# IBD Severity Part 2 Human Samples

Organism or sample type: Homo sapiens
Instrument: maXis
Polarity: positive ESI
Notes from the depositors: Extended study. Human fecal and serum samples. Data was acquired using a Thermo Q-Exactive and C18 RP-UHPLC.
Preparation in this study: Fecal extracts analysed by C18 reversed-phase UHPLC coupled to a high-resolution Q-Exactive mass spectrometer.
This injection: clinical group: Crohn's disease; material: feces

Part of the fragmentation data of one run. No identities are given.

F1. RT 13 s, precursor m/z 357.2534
70.0649;633
84.0804;966
96.0803;179
113.0704;138
124.0757;495
142.0862;352
152.0700;116
156.1020;78
168.0892;215
170.0807;92
173.1278;137
179.1181;253
207.1125;154
224.1379;66
229.1545;412
242.1500;175
270.1805;108
357.2495;999

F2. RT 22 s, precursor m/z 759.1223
121.0642;404
122.0679;36
138.0908;218
622.0289;999
623.0312;158

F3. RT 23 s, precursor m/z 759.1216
121.0641;389
122.0677;52
138.0909;228
622.0283;999
623.0316;170

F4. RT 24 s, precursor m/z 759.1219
121.0646;405
122.0671;41
138.0914;247
622.0291;999
623.0318;169

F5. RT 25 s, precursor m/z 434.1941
72.0808;159
112.0395;163
112.1114;137
127.0870;509
129.1382;96
159.0583;232
169.0968;999
201.0697;602
215.0838;161
235.0552;125
240.1703;178
257.1968;136
272.1433;143
306.1327;137
323.1553;197
374.1676;152
392.1782;364
434.1884;971

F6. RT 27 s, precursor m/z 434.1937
72.0808;206
112.0385;164
127.0863;511
151.0863;129
159.0585;183
169.0969;999
183.1143;126
198.1603;98
201.0695;716
235.0574;150
240.1705;198
257.1979;126
272.1428;119
289.1705;103
323.1559;233
392.1776;228
416.1801;113
434.1892;819

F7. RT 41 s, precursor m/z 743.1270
105.0698;107
122.0962;223
123.0985;46
622.0290;999
623.0350;167

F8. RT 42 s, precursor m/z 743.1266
105.0695;175
122.0958;164
622.0284;999
623.0324;140

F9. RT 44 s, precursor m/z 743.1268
105.0703;156
122.0964;214
123.0995;38
622.0284;999
623.0317;125

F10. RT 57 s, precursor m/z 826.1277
188.0703;312
189.0750;32
205.0978;157
622.0290;999
623.0313;120

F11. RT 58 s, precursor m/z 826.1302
188.0707;335
189.0778;33
205.0964;127
622.0284;999
623.0312;157

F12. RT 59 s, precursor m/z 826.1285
188.0705;271
189.0748;35
205.0956;168
622.0286;999
623.0334;153

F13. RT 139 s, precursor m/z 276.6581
70.0635;65
84.0442;78
84.0812;421
84.9596;83
86.0961;143
116.0718;68
120.0802;51
123.0371;59
127.0828;50
129.1028;999
130.1068;67
135.9071;67
136.0772;437
192.9410;61
222.1240;86
240.1339;119
241.1178;54
274.1635;52

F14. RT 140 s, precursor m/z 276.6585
84.0436;230
84.0798;410
86.0963;184
91.0551;97
119.0487;127
120.0818;38
129.0667;36
129.1026;999
130.1064;74
132.1007;35
136.0752;940
137.0778;108
139.0874;102
152.1440;36
195.1149;36
222.1188;43
240.1308;52
258.1483;35

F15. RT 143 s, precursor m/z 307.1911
70.0648;333
84.0802;86
86.0958;472
116.0697;103
120.0799;98
129.1021;157
130.1042;117
140.0809;65
158.0911;73
169.1326;75
175.1204;646
192.1045;73
215.1409;92
225.0963;69
230.1469;65
255.1483;150
272.1720;999
273.1750;154

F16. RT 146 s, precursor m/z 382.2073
86.0960;170
136.0725;75
137.0816;69
147.1124;65
165.0540;59
173.1269;999
174.1333;66
182.0810;118
190.0886;52
194.0386;55
201.1230;52
232.9323;58
251.1546;89
253.1252;56
258.1457;58
269.1146;55
345.2165;66

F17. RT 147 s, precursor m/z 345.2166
70.0664;153
72.0802;468
84.0442;131
86.0959;777
87.0554;137
96.0816;143
110.0230;213
115.0502;124
124.0748;137
127.0863;589
138.0897;139
141.1021;999
155.1185;287
156.0996;171
169.0982;341
186.1231;235
201.1229;227
244.1657;131

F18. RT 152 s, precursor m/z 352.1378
86.0970;84
120.0822;41
160.0748;49
162.0914;236
163.0927;42
172.0756;151
173.0747;35
174.0792;58
188.0952;118
189.1021;999
190.1035;96
214.0850;50
231.1103;188
232.1178;36

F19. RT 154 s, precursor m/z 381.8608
70.0652;97
87.0546;126
110.0705;835
112.0867;99
117.0648;108
120.0812;175
127.0497;109
145.0591;86
147.1125;86
156.0766;999
157.0791;104
172.0696;101
173.1281;104
221.1297;84
227.1077;138
234.1451;87
255.1461;107
287.1498;129

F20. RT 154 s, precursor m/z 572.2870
110.0703;143
156.0755;587
158.0818;50
215.1362;80
216.0921;51
229.1531;104
230.1151;86
231.1137;88
245.1088;85
255.1456;181
343.1964;84
481.2365;59
528.7567;99
563.7703;54
564.2644;72
564.7764;53
569.4112;60
572.2805;999

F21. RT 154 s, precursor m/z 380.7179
70.0651;128
86.0963;135
110.0716;749
117.0663;226
120.0793;188
127.0517;96
129.1019;147
136.0759;128
156.0766;999
157.0803;143
169.0625;92
172.0699;143
173.1283;150
186.0864;94
215.1381;143
234.1445;83
255.1442;96
287.1515;91

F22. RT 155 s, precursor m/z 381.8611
86.0962;170
87.0541;127
110.0708;999
112.0865;127
117.0651;171
120.0807;278
136.0750;141
145.0587;123
156.0756;832
165.0548;118
173.1288;918
174.1300;107
199.1079;112
201.1224;124
221.1265;112
227.1038;192
255.1444;119
287.1489;105

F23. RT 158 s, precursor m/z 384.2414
70.0645;121
86.0966;624
110.0698;76
129.1013;270
136.0749;131
147.1133;122
156.0766;79
157.1321;230
173.1277;413
175.1149;79
183.1491;75
201.0892;148
201.1256;98
226.1548;171
244.1662;651
314.1672;118
341.2172;999
342.2178;317

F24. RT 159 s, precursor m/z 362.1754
70.0637;117
84.0808;179
86.0952;193
110.0716;116
120.0787;163
129.1017;667
130.1067;73
136.0758;999
137.0820;116
160.0762;92
165.0573;210
177.1071;101
217.1318;107
223.1077;309
274.1567;106
286.1430;78
292.1604;116
297.1155;90

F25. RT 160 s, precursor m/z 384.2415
84.0801;94
86.0962;601
129.1026;151
136.0776;123
147.1110;93
157.1334;315
173.0923;105
185.1278;159
201.0879;208
213.1236;88
223.1077;101
225.1233;93
237.1349;102
244.1654;459
245.1680;121
314.1732;89
341.2190;999
342.2253;85

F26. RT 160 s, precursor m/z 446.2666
70.0653;161
86.0957;630
116.0718;81
129.0676;81
136.0757;121
137.0806;85
141.0995;200
155.1169;496
183.1128;400
184.1124;93
199.1792;96
200.1379;999
201.1419;226
228.1342;407
255.1452;81
272.1676;109
324.1898;78
342.1989;95

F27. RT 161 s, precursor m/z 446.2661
72.0794;77
84.0432;110
84.0796;77
86.0963;672
110.0728;73
120.0808;83
129.1011;160
136.0770;173
141.1035;157
155.1179;287
157.1311;79
175.1162;169
183.1131;285
189.0904;113
200.1413;999
201.1454;131
228.1328;155
386.2086;74

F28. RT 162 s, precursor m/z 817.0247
221.0191;65
238.9858;39
240.9807;36
419.0034;999
420.0060;131
421.0009;807
422.0068;132
422.9992;149

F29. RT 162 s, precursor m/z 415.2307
72.0798;183
85.0288;261
86.0957;999
198.9922;410
199.1807;484
200.9910;166
201.1229;207
215.1394;289
218.9724;230
219.0182;281
221.0197;334
227.9909;197
236.9803;236
238.9845;624
259.1271;187
290.9924;194
309.0057;377
326.9673;196

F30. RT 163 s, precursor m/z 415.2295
70.0650;173
86.0958;999
127.0377;137
163.0152;132
171.1479;131
187.0679;123
198.9927;152
199.1787;297
200.9916;123
201.1226;263
215.1389;436
221.0150;197
236.9840;223
238.9838;219
254.1616;131
290.9983;125
309.0050;126
387.1908;214

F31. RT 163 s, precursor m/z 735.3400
138.0537;60
147.0740;66
157.0963;63
185.0899;234
260.1378;95
272.1189;80
274.1005;64
288.1341;115
347.1551;999
348.1545;111
349.1666;71
371.1921;78
448.1988;271
449.2087;80
517.1720;71
628.2851;65
717.3308;86
735.3327;189

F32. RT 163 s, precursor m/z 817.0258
199.1117;80
217.1175;245
254.1482;87
328.1502;114
383.1897;126
401.2040;117
415.2210;773
416.2219;141
419.0039;999
420.0052;160
421.0011;824
422.0061;141
422.9992;211
581.2992;108
599.3000;233
600.3063;86
797.3920;92
815.4110;385

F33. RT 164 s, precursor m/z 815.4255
199.1099;161
213.0888;104
217.1185;999
231.1000;97
254.1501;202
328.1515;115
371.1975;86
383.1916;302
397.2089;178
401.2019;157
415.2186;915
416.2245;251
419.0049;349
421.0071;209
498.2548;90
581.2950;108
599.3051;311
798.4167;99

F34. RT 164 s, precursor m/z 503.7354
70.0647;99
84.0442;127
86.0959;118
101.0703;97
129.1038;136
173.0908;90
185.0915;290
201.1239;782
202.1264;169
203.1024;999
215.1375;131
229.1223;238
230.1174;94
290.1332;162
299.1173;97
317.1437;109
343.1432;159
357.1744;347

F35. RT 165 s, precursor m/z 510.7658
70.0647;82
72.0804;50
110.0696;73
133.0605;52
213.0881;95
230.1141;999
231.1160;140
239.1134;53
290.1334;36
454.2054;50
464.1887;41
482.1993;235
483.2060;51

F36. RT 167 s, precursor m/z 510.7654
70.0646;126
110.0707;56
133.0605;53
213.0866;69
230.1134;999
231.1168;119
239.1149;71
290.1332;31
329.1791;45
454.2047;53
482.2015;347
483.2032;78

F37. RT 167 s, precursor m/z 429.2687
70.0651;277
86.0961;300
129.1009;149
147.1131;135
155.0821;349
173.1324;133
197.1278;177
199.1799;214
215.1398;705
226.1546;245
227.1772;105
229.1539;619
243.1305;106
244.1664;999
254.1543;152
369.1768;739
370.1786;145
416.2464;145

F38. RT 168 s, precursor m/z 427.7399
70.0651;208
86.0960;142
102.0553;119
129.1021;140
147.1125;137
155.0808;240
170.1173;74
197.1296;210
215.1391;686
216.1442;78
226.1560;230
229.1546;93
244.1653;999
245.1674;174
254.1496;108
306.6729;59
369.1772;649
370.1798;158

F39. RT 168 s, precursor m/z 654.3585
73.0279;67
126.0571;57
129.0537;84
199.1072;80
204.0853;159
312.1874;86
333.7784;58
373.1350;63
413.2404;90
466.2698;77
521.3089;63
530.7893;98
581.3216;999
581.8247;598
582.3286;215
583.3359;90
645.8364;90
651.3401;63

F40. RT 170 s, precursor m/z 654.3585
230.1157;190
258.1077;353
270.1788;205
280.1368;184
329.1784;342
357.1760;381
442.2711;285
456.2436;282
470.2581;999
471.2629;186
530.7871;214
541.3269;391
569.3295;800
581.3152;715
581.8207;595
582.3171;212
652.3176;201
654.3566;327

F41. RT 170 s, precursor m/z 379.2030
72.0806;251
86.0965;287
98.0242;122
120.0807;946
121.0832;161
124.0756;187
127.0858;451
129.1010;140
130.0643;132
141.1016;668
166.0856;179
169.0965;267
172.0864;316
186.1227;479
216.0762;231
243.0876;999
244.0907;113
377.1459;232

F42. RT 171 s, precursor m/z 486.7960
72.0792;84
86.0960;690
147.0736;91
185.1646;100
186.1238;135
199.1798;999
200.1814;84
201.1234;146
204.1354;124
227.1749;459
229.1162;232
243.1311;92
303.2030;96
327.1327;94
410.1367;153
417.2507;108
426.1946;84
444.2064;124

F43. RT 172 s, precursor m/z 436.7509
70.0648;128
86.0961;999
87.0985;104
112.0866;134
117.0650;195
143.1179;317
145.0602;219
203.1031;79
215.1382;74
229.1545;354
230.1514;92
231.0944;82
269.1247;101
286.1490;75
368.2322;105
370.1755;72
385.2560;218
387.2000;263

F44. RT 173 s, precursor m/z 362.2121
70.0644;106
72.0796;208
83.0588;49
84.0419;37
86.0966;68
91.0532;54
103.0532;68
110.0730;34
116.0693;304
120.0805;999
121.0805;97
129.1006;91
156.0728;38
160.0957;38
172.0761;51
196.0714;33
219.1501;104
263.1401;79

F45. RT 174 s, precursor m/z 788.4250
197.1270;161
204.0890;96
299.1737;199
316.1870;788
317.1896;175
368.1926;153
403.2190;192
437.2200;153
438.1967;180
455.2299;220
473.2343;298
474.2397;164
490.2441;89
651.3454;126
669.3514;146
770.4045;138
771.4103;119
788.4161;999

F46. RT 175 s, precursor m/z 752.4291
195.1124;33
332.1461;69
429.1997;153
430.1990;39
526.2512;999
527.2544;220
528.2515;56
752.4251;42

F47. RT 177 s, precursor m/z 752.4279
195.1139;33
332.1450;37
429.1992;263
430.2031;51
526.2510;999
527.2546;270
528.2553;57
752.4280;63

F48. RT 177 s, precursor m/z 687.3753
86.0959;111
126.0583;84
147.0771;89
203.1040;84
215.1384;501
234.1249;222
262.1271;80
282.1392;125
299.1729;134
359.1722;135
386.1981;84
410.2142;88
428.2143;999
429.2164;84
438.2157;90
455.2245;129
473.2343;127
687.3655;128

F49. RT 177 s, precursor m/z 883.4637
204.0881;46
230.1138;40
267.1656;50
310.2128;54
329.1820;34
539.3082;41
555.2758;30
558.2508;80
559.2429;43
654.3509;87
655.2936;999
656.2961;372
657.3046;84
881.4620;122

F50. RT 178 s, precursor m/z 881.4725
558.2482;42
654.3502;70
655.2947;999
656.3001;278
657.3037;86
658.2907;35
878.4329;37

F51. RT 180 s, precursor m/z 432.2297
72.0805;539
84.0443;227
101.0713;239
117.1013;779
129.1012;176
130.0658;216
132.0790;179
136.0751;326
152.0719;179
159.0912;265
188.0704;999
194.0813;405
205.0950;243
211.1078;200
270.1234;348
271.1230;186
315.1429;690
316.1422;285

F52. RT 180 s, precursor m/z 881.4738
310.2302;48
317.1426;56
319.1425;80
558.2385;70
655.2913;999
656.2983;310
657.2928;142
673.2444;48
800.4728;60

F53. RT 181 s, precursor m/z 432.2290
70.0630;157
72.0802;999
84.0442;208
86.0963;162
101.0699;227
117.1018;544
129.1024;140
130.0639;205
152.0723;266
159.0922;167
188.0714;626
194.0819;189
205.0952;149
211.1062;215
237.1273;146
270.1217;346
315.1442;601
316.1373;142

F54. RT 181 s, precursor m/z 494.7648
70.0645;140
86.0958;616
153.1019;116
173.1290;999
174.1288;80
199.1116;99
199.1799;472
201.1229;582
227.1787;215
249.1244;94
302.1729;200
342.2052;121
344.1783;347
355.1566;133
394.7025;214
485.7477;87
488.2427;114
492.2590;94

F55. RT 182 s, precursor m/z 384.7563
70.0647;41
86.0959;145
127.0867;71
129.1009;97
148.0504;230
148.0858;68
155.0800;54
176.0810;999
177.0851;45
185.1645;153
213.1589;42
226.1539;121
244.1649;50
260.1970;38
283.1736;54
341.2200;56

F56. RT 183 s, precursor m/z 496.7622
86.0964;886
102.0546;127
110.0713;177
120.0815;119
136.0751;119
173.1275;429
182.0822;157
199.1795;999
201.1223;349
213.1012;148
219.1188;119
227.1742;315
229.1221;159
229.1551;168
235.1019;119
315.1541;148
342.2010;160
344.1826;121

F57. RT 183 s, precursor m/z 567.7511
70.0648;73
86.0955;125
187.1439;339
215.1380;260
229.1543;140
244.1264;78
247.1127;69
254.1500;72
298.1436;100
338.0825;999
339.0868;180
340.0777;176
387.1860;68
413.1700;77
449.1180;109
500.2760;107
547.1447;87
567.7477;75

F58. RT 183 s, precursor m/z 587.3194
70.0650;44
86.0970;65
157.1354;47
187.1071;53
195.1119;39
228.1365;35
233.1620;273
245.1108;74
261.1614;140
262.1615;39
408.7060;70
409.2187;35
457.2363;999
457.7352;460
458.2342;127
526.2079;33
569.1250;80
585.3225;63

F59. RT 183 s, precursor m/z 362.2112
70.0655;152
72.0795;181
84.0810;73
86.0961;687
88.0392;100
104.0539;69
110.0709;76
116.0706;436
120.0809;999
125.1092;73
129.1038;75
141.1015;130
155.1190;122
156.1018;291
201.1229;372
213.1234;162
217.1348;65
239.1518;65

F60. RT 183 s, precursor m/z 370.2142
70.0653;204
84.0770;144
86.0958;569
104.0505;101
120.0802;931
129.1001;536
130.0876;108
136.0761;107
138.0880;104
141.1022;129
156.1037;120
197.1294;246
201.1233;663
226.1209;120
242.1487;143
244.1296;159
263.1389;999
264.1399;187

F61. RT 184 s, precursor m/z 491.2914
70.0652;536
84.0434;65
84.0800;120
86.0958;438
120.0786;147
136.0759;250
150.0573;98
169.1348;63
182.0806;62
185.1647;140
197.1297;97
201.1194;99
215.1381;461
233.1280;70
244.0927;90
249.1288;78
279.1344;999
280.1331;134

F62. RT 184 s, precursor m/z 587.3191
70.0661;72
86.0972;95
120.0797;97
126.0585;58
147.1087;59
204.0902;45
213.1201;114
215.1348;77
217.1352;60
233.1622;202
244.1294;141
261.1584;150
408.7032;138
409.2164;55
457.2341;999
457.7361;432
458.2343;165
585.2389;47

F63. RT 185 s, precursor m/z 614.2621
88.0397;74
187.1448;935
188.1458;130
215.1395;999
216.1400;163
228.1338;111
234.1251;253
245.1139;401
262.1184;135
263.1245;95
270.1797;78
272.1610;144
316.1859;706
317.1902;105
332.1454;108
456.6595;96
507.1893;143
605.2429;93

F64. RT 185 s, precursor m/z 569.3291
184.0713;80
201.0985;87
212.0658;163
229.0932;999
229.1567;64
230.0950;140
272.1708;183
283.1385;84
300.1658;128
311.1327;106
328.1614;902
329.1606;140
396.2255;94
424.2172;64
441.2418;92
555.2823;58
560.8057;89
569.3215;67

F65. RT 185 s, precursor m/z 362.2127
70.0645;229
72.0804;108
84.0453;56
86.0961;425
104.0527;160
110.0692;112
113.1068;70
116.0713;226
120.0802;999
132.0804;53
136.0738;73
141.1036;191
155.1190;173
156.1019;138
184.0988;117
189.0873;53
201.1250;540
217.1320;65

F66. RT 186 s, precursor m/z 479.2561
70.0624;114
72.0786;60
86.0964;117
87.0987;79
110.0705;68
120.0809;999
121.0867;69
129.1014;120
136.0747;99
147.1105;69
159.0898;203
187.1056;68
197.1195;80
201.1239;352
219.1492;450
228.1034;61
233.1120;97
247.1388;71

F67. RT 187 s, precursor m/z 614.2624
187.1427;123
199.1070;105
215.1368;272
227.1020;425
245.1145;175
340.1851;319
357.1761;196
385.1688;177
457.2652;999
458.2690;245
480.2390;148
498.2579;504
499.2553;171
592.3881;131
593.3918;105
597.3286;112
608.7892;384
609.2874;234

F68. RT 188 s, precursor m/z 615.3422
70.0635;215
86.0964;120
120.0810;102
199.1075;366
215.1400;93
227.1026;999
228.1071;87
231.1715;236
244.1336;83
340.1865;420
360.2133;87
385.1732;121
397.2146;89
439.2520;102
457.2675;803
458.2658;215
608.7909;426
609.2955;95

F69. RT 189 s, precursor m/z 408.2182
70.0661;116
84.0434;209
86.0964;893
102.0551;297
103.0574;68
110.0710;124
120.0804;999
129.0656;236
136.0764;104
152.1076;70
166.0835;318
170.1166;183
180.1035;72
182.0558;141
196.1064;79
197.1283;370
210.0862;147
215.1393;702

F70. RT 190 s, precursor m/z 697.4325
86.0970;60
147.0757;97
199.1819;143
200.1405;49
200.1828;46
227.1024;54
227.1759;304
228.1338;52
229.1539;117
244.1293;999
245.1311;153
340.2655;89
341.2193;45
358.1732;192
359.1756;49
454.3031;93
471.2596;47
697.4243;116

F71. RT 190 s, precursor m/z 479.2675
72.0814;54
86.0969;65
110.0715;45
120.0810;151
130.0645;58
131.0712;55
136.0739;169
159.0910;60
169.1336;70
173.1279;79
175.0799;43
187.1450;134
201.1200;72
213.0903;999
214.0952;141
216.0948;64
246.0544;72
389.1196;102

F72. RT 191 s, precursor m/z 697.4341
129.1050;50
147.0764;70
195.0736;37
199.1812;135
227.1759;206
228.1341;108
228.1752;37
229.1578;100
244.1294;999
245.1316;99
324.1195;40
340.2591;99
341.2137;63
358.1750;94
454.3020;82
455.3062;76
680.3980;39
697.4243;88

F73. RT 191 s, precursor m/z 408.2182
70.0649;32
84.0434;64
86.0959;157
102.0542;60
120.0806;279
129.1012;35
159.0923;37
170.1176;35
182.0549;539
183.0553;46
192.0770;46
197.1266;75
210.0873;999
211.0898;104
215.1381;88
406.1636;236

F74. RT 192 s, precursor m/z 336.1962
72.0802;49
86.0963;316
89.0401;32
103.0535;55
110.0715;62
120.0800;999
121.0651;47
121.0844;87
136.0733;35
166.0845;271
167.0904;32
173.0643;32
177.1025;66
224.1117;44
235.0571;40
316.0271;31
